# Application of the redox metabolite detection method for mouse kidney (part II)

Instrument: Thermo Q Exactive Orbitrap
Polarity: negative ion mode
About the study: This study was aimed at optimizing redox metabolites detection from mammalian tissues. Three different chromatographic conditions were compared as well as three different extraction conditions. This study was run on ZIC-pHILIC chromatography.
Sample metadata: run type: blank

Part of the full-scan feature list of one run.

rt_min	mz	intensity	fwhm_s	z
6.87	300.904	3.1e4	6	-
6.87	132.929	2.7e4	7	-
6.87	224.166	2.4e4	9	-
6.90	132.868	3.8e4	33	-
6.90	168.050	3.4e4	13	-
6.90	234.922	3.2e4	9	-
6.90	126.092	3.0e4	18	-
6.90	312.901	2.9e4	4	-
6.90	253.144	2.9e4	13	-
6.90	138.988	2.8e4	12	-
6.90	88.040	2.5e4	18	-
6.90	260.918	2.5e4	7	-
6.92	213.143	4.2e4	31	-
6.92	236.953	3.7e4	3	-
6.92	170.028	3.4e4	48	-
6.92	520.814	3.3e4	6	-
6.92	458.840	3.2e4	7	-
6.95	99.009	4.9e4	37	-
6.95	111.009	3.6e4	6	-
6.95	262.153	2.9e4	4	-
6.95	314.931	2.8e4	7	-
6.95	251.016	2.8e4	6	-
6.95	78.967	2.8e4	37	-
6.95	133.066	2.7e4	16	-
6.95	223.076	2.7e4	6	-
6.95	154.015	2.6e4	15	-
6.95	250.036	2.6e4	4	-
6.97	359.892	3.8e4	4	-
7.00	167.058	4.9e4	51	-
7.00	197.958	3.7e4	22	-
7.00	236.105	3.6e4	9	-
7.00	436.829	3.1e4	7	-
7.00	187.061	2.9e4	10	-
7.00	191.108	2.7e4	9	-
7.00	199.134	2.5e4	7	-
7.02	125.900	5.6e4	12	-
7.02	236.953	3.3e4	5	-
7.02	313.165	2.7e4	4	-
7.02	141.056	2.6e4	9	-
7.02	114.902	2.4e4	10	-
7.05	131.071	3.8e4	6	-
7.05	238.870	3.6e4	12	-
7.05	138.988	3.0e4	15	-
7.05	114.020	2.9e4	18	-
7.05	237.950	2.7e4	4	-
7.05	298.156	2.6e4	4	-
7.05	277.931	2.6e4	15	-
7.07	185.118	3.3e4	15	-
7.07	277.144	3.2e4	10	-
7.07	111.045	2.8e4	10	-
7.07	182.989	2.7e4	9	-
7.07	242.873	2.4e4	3	-
7.10	166.023	5.7e4	55	-
7.10	94.977	5.6e4	10	-
7.10	169.087	5.3e4	19	-
7.10	336.870	4.7e4	6	3
7.10	227.071	4.5e4	5	-
7.10	103.040	4.4e4	12	-
7.10	234.932	4.4e4	3	-
7.10	183.103	4.1e4	24	-
7.10	141.092	3.7e4	7	-
7.10	234.872	3.3e4	9	-
7.10	225.186	2.8e4	9	-
7.10	169.123	2.8e4	13	-
7.10	234.150	2.6e4	4	-
7.10	220.887	2.5e4	7	-
7.10	179.989	2.5e4	10	-
7.12	116.035	3.7e4	61	-
7.12	203.834	3.0e4	6	-
7.12	290.029	2.5e4	10	-
7.12	359.881	2.5e4	3	-
7.15	122.025	3.3e4	6	-
7.15	253.144	3.0e4	5	-
7.15	236.125	2.8e4	6	-
7.15	221.182	2.7e4	18	-
7.15	161.009	2.5e4	9	-
7.17	460.848	5.3e4	7	-
7.17	163.113	4.7e4	45	-
7.17	184.961	2.9e4	7	-
7.20	101.981	3.6e4	34	-
7.20	111.009	3.0e4	6	-
7.20	173.082	2.6e4	6	-
7.20	361.888	2.5e4	9	-
7.20	466.852	2.5e4	4	-
7.22	299.913	4.9e4	19	-
7.22	359.892	4.5e4	15	-
7.22	277.931	3.4e4	4	-
7.22	137.987	3.2e4	7	-
7.22	235.134	3.0e4	15	-
7.22	476.820	2.4e4	4	-
7.25	125.900	5.3e4	7	-
7.25	205.833	3.3e4	10	-
7.25	431.030	2.7e4	13	-
7.25	348.883	2.7e4	15	-
7.25	199.134	2.6e4	16	-
7.25	280.237	2.6e4	9	-
7.27	113.061	5.2e4	64	-
7.27	114.020	3.1e4	15	-
7.27	460.331	2.5e4	4	-
7.30	143.035	3.9e4	15	-
7.30	88.988	3.2e4	15	-
7.30	414.847	2.8e4	6	-
7.30	196.011	2.6e4	21	-
7.30	434.856	2.4e4	9	-
7.32	128.997	3.8e4	24	-
7.32	122.025	3.6e4	6	-
7.32	335.902	3.3e4	8	-
7.32	88.040	3.2e4	15	-
7.32	154.015	3.1e4	16	-
7.32	133.066	2.9e4	13	-
7.32	153.092	2.9e4	10	-
7.32	203.834	2.4e4	18	-
7.35	107.050	4.2e4	19	-
7.35	132.929	2.6e4	7	-
7.35	239.202	2.4e4	9	-
7.37	187.098	4.3e4	13	-
7.37	442.834	4.1e4	4	-
7.37	438.866	3.5e4	11	-
7.37	111.045	3.3e4	15	-
7.37	125.061	3.2e4	22	-
7.37	168.050	3.0e4	12	-
7.37	161.009	2.7e4	6	-
7.37	227.129	2.6e4	3	-
7.40	94.984	5.1e4	12	-
7.40	127.897	2.9e4	16	-
7.42	280.236	3.3e4	9	-
7.42	126.092	2.8e4	10	-
7.42	399.873	2.7e4	12	-
7.42	286.912	2.7e4	6	-
7.42	134.865	2.6e4	7	-
7.45	169.087	4.8e4	21	-
7.45	155.071	3.8e4	15	-
7.45	290.029	3.1e4	4	-
7.45	359.892	3.0e4	9	-
7.45	224.166	3.0e4	4	-
7.45	286.923	2.8e4	4	-
7.45	265.164	2.7e4	22	-
7.45	299.044	2.4e4	4	-
7.47	141.092	5.4e4	13	-
7.47	170.028	3.8e4	19	-
7.47	141.056	3.6e4	21	-
7.47	253.145	2.9e4	4	-
7.47	502.846	2.8e4	9	-
7.47	223.076	2.6e4	6	-
7.50	112.999	4.8e4	37	-
7.50	164.036	3.9e4	10	-
7.50	194.082	3.8e4	24	-
7.50	249.171	2.4e4	7	-
7.52	173.082	3.9e4	9	-
7.52	237.871	3.7e4	10	-
7.52	137.967	3.5e4	13	-
7.52	197.958	3.4e4	10	-
7.52	236.871	2.9e4	4	-
7.52	78.967	2.5e4	7	-
7.52	278.928	2.4e4	4	-
7.55	321.896	4.1e4	9	-
7.55	391.909	3.1e4	10	-
7.57	133.014	3.6e4	7	-
7.57	131.071	3.6e4	21	-
7.57	137.025	3.3e4	18	-
7.57	156.952	3.2e4	66	-
7.57	101.981	2.8e4	18	-
7.57	242.221	2.5e4	9	-
7.60	116.035	4.3e4	7	-
7.60	77.970	3.4e4	69	-
7.62	398.873	5.2e4	13	-
7.62	169.123	4.1e4	30	-
7.62	111.009	3.6e4	31	-
7.62	72.993	3.5e4	15	-
7.62	143.035	3.2e4	22	-
7.62	184.961	2.9e4	12	-
7.62	353.201	2.7e4	6	-
7.62	242.873	2.5e4	4	-
7.65	174.962	4.7e4	22	-
7.65	223.134	3.5e4	12	-
7.65	122.025	3.5e4	33	-
7.65	275.935	3.2e4	16	-
7.65	361.870	3.2e4	3	-
7.65	297.244	2.6e4	6	-
7.67	526.819	3.4e4	4	-
7.67	290.029	3.1e4	15	-
7.67	110.025	2.9e4	12	-
7.67	262.153	2.7e4	7	-
7.67	111.045	2.6e4	13	-
7.67	260.918	2.5e4	16	-
7.70	103.040	3.6e4	43	-
7.70	277.931	3.3e4	4	-
7.70	312.011	3.3e4	12	-
7.70	137.967	3.2e4	7	-
7.70	314.931	3.1e4	4	-
7.70	93.019	3.1e4	9	-
7.70	542.793	3.0e4	3	-
7.72	182.931	3.3e4	7	-
7.72	362.866	3.1e4	6	-
7.72	361.888	2.9e4	4	-
7.72	312.901	2.6e4	15	-
7.72	172.143	2.5e4	18	-
7.72	161.009	2.4e4	7	-
7.75	220.147	4.7e4	9	-
7.75	141.056	2.8e4	9	-
